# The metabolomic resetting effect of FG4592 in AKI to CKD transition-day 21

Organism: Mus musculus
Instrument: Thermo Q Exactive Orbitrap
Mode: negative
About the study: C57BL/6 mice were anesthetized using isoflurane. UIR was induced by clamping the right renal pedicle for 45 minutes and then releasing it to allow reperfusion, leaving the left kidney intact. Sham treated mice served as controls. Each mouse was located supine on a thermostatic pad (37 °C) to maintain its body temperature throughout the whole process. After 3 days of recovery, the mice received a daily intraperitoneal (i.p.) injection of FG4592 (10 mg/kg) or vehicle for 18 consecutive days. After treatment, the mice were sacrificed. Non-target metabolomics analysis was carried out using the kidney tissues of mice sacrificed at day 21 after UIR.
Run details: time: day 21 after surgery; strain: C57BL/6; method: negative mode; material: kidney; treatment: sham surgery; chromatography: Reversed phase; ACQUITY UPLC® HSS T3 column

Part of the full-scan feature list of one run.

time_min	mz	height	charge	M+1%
13.95	124.003	1.8e5	-	-
13.95	349.242	1.6e5	-	-
13.95	112.022	1.5e5	-	-
13.95	287.089	1.1e5	-	-
13.95	380.274	9.9e4	-	-
13.95	281.249	9.8e4	-	-
13.95	847.591	8.8e4	-	-
13.95	675.490	8.7e4	-	-
13.95	740.526	8.0e4	-	-
13.95	138.959	7.8e4	-	-
13.95	698.486	7.2e4	-	-
13.95	814.563	6.4e4	-	-
13.95	181.067	5.2e4	-	-
13.98	569.338	5.5e5	-	-
13.98	842.558	4.8e5	-	-
13.98	860.568	4.7e5	1	50
13.98	142.923	4.0e5	-	-
13.98	106.003	3.3e5	-	-
13.98	821.577	3.2e5	-	-
13.98	303.233	2.9e5	1	25
13.98	118.003	2.7e5	-	-
13.98	157.918	2.5e5	-	-
13.98	868.574	2.2e5	-	-
13.98	758.499	2.0e5	-	-
13.98	109.998	1.9e5	-	-
13.98	685.483	1.3e5	-	-
13.98	795.539	1.1e5	-	-
13.98	208.097	8.7e4	-	-
13.98	180.066	8.7e4	-	-
13.98	749.535	8.2e4	-	-
13.98	150.055	8.1e4	-	-
13.98	118.040	7.8e4	-	-
14.00	844.573	5.3e5	-	-
14.00	149.046	4.4e5	-	-
14.00	391.253	3.5e5	-	-
14.00	886.585	3.4e5	-	-
14.00	672.471	3.3e5	-	-
14.00	876.578	2.8e5	-	-
14.00	449.313	2.6e5	-	-
14.00	182.074	2.3e5	-	-
14.00	561.224	2.2e5	-	-
14.00	93.008	2.0e5	-	-
14.00	393.269	1.9e5	-	-
14.00	456.254	1.9e5	-	-
14.00	118.926	1.8e5	-	-
14.00	669.451	1.8e5	1	40
14.00	742.543	1.8e5	-	-
14.00	776.547	1.7e5	-	-
14.00	443.248	1.7e5	-	-
14.00	874.562	1.5e5	-	-
14.00	409.246	1.3e5	-	-
14.00	371.157	1.3e5	-	-
14.00	809.519	1.3e5	1	49
14.00	146.024	1.3e5	-	-
14.00	719.537	1.2e5	-	-
14.00	141.029	1.2e5	-	-
14.00	800.547	1.1e5	-	-
14.00	135.019	1.1e5	-	-
14.00	339.234	1.0e5	-	-
14.00	809.555	9.2e4	-	-
14.00	579.332	8.4e4	-	-
14.00	171.077	7.6e4	-	-
14.00	687.498	7.4e4	-	-
14.00	171.019	6.4e4	-	-
